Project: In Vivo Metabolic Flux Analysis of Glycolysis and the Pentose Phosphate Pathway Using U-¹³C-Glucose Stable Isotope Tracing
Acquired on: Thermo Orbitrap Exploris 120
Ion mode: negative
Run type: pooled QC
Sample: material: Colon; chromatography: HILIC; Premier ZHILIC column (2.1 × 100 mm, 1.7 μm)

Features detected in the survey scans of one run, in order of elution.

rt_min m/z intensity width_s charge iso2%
5.74 610.1652 5.6e4 3 1 -
5.74 878.9794 5.4e4 3 - -
5.74 498.9679 5.0e4 3 - -
5.74 579.9633 4.9e4 3 - -
5.74 655.9575 4.8e4 3 - -
5.74 420.0210 4.6e4 3 - -
5.74 404.9609 3.8e4 3 - -
5.74 705.0099 3.8e4 2 - -
5.74 604.9965 3.8e4 4 - -
5.74 677.9397 3.7e4 3 - -
5.74 818.9580 3.5e4 3 - -
5.74 661.9670 3.3e4 2 - -
5.74 514.9376 3.1e4 3 - -
5.74 802.9878 2.7e4 3 - -
5.74 959.9690 2.7e4 3 - -
5.74 420.9353 2.5e4 3 - -
5.74 501.0192 2.3e4 2 - -
5.74 944.0023 2.2e4 3 - -
5.75 609.1281 8.1e4 7 1 -
5.75 737.9619 4.4e4 3 - -
5.75 536.9227 4.3e4 3 - -
5.75 756.7587 3.8e4 5 2 -
5.75 1004.0350 3.4e4 2 - -
5.75 395.9033 3.4e4 5 - -
5.75 442.0018 3.4e4 3 - -
5.75 520.9490 2.8e4 4 - -
5.75 601.9458 2.6e4 2 - -
5.75 1041.9801 2.6e4 3 - -
5.75 634.8986 2.2e4 4 - -
5.75 612.9149 2.0e4 3 - -
5.76 624.0270 1.7e5 2 1 -
5.76 749.0696 1.0e5 2 - -
5.76 543.0281 8.5e4 2 - -
5.76 684.0488 7.5e4 2 - -
5.76 630.0356 6.2e4 2 - -
5.76 782.0251 6.0e4 2 - -
5.76 923.0428 6.0e4 2 - -
5.76 929.0670 5.3e4 2 - -
5.76 945.0263 4.8e4 3 - -
5.76 988.0650 4.5e4 2 - -
5.76 768.1012 4.1e4 2 - -
5.76 819.9749 4.0e4 4 - -
5.76 863.0179 3.9e4 2 - -
5.76 960.9940 3.7e4 3 - -
5.76 771.0534 3.5e4 2 - -
5.76 884.9989 3.3e4 2 - -
5.76 824.1524 3.2e4 3 - -
5.76 787.0217 2.4e4 2 - -
5.76 787.7365 2.2e4 6 2 -
5.77 467.0344 2.8e5 3 1 -
5.77 580.9852 2.3e5 2 1 8
5.77 706.0280 1.6e5 2 1 -
5.77 662.9881 1.5e5 2 1 -
5.77 913.0944 1.3e5 2 - -
5.77 872.0816 1.1e5 2 1 -
5.77 483.0083 9.6e4 2 - -
5.77 586.9945 9.2e4 3 1 -
5.77 989.0875 7.9e4 2 - -
5.77 602.9676 7.9e4 2 - -
5.77 753.1867 7.7e4 3 1 -
5.77 721.9980 7.2e4 3 - -
5.77 728.0111 7.1e4 2 - -
5.77 785.0479 6.7e4 2 1 -
5.77 1032.1224 6.2e4 2 - -
5.77 678.9606 6.2e4 2 - -
5.77 743.9841 6.1e4 2 - -
5.77 467.0902 5.0e4 2 - -
5.77 646.0094 4.9e4 2 - -
5.77 684.9697 4.8e4 2 - -
5.77 700.9431 4.3e4 2 - -
5.77 964.3243 3.8e4 3 - -
5.77 951.0484 3.5e4 2 - -
5.77 544.9774 3.4e4 2 - -
5.77 641.0059 3.4e4 2 - -
5.77 1011.0690 3.0e4 1 - -
5.77 982.9751 2.9e4 2 - -
5.77 967.0080 2.7e4 2 - -
5.77 841.9582 2.5e4 2 - -
5.77 722.9251 2.0e4 2 - -
5.78 705.0818 1.3e5 2 1 -
5.78 545.9805 9.8e4 5 1 -
5.78 727.0626 8.8e4 1 - -
5.78 450.9817 6.6e4 2 - -
5.78 561.9541 4.2e4 6 - -
5.78 743.0374 3.8e4 2 - -
5.78 521.0672 3.6e4 2 - -
5.78 841.0192 2.2e4 4 - -
5.78 567.9623 2.0e4 7 - -
5.79 422.0230 1.1e5 3 - -
5.79 561.1678 1.0e5 10 - -
5.79 599.0176 3.7e4 3 - -
5.79 437.9969 3.6e4 2 - -
5.79 541.9818 3.1e4 2 - -
5.79 868.0745 2.6e4 2 - -
5.79 558.0640 2.5e4 7 - -
5.79 557.9549 2.5e4 2 - -
5.79 724.0037 2.2e4 2 - -
5.79 835.2822 9.5e4 3 1 13
5.79 541.0333 8.2e4 2 - -
5.79 394.9549 5.6e4 3 - -
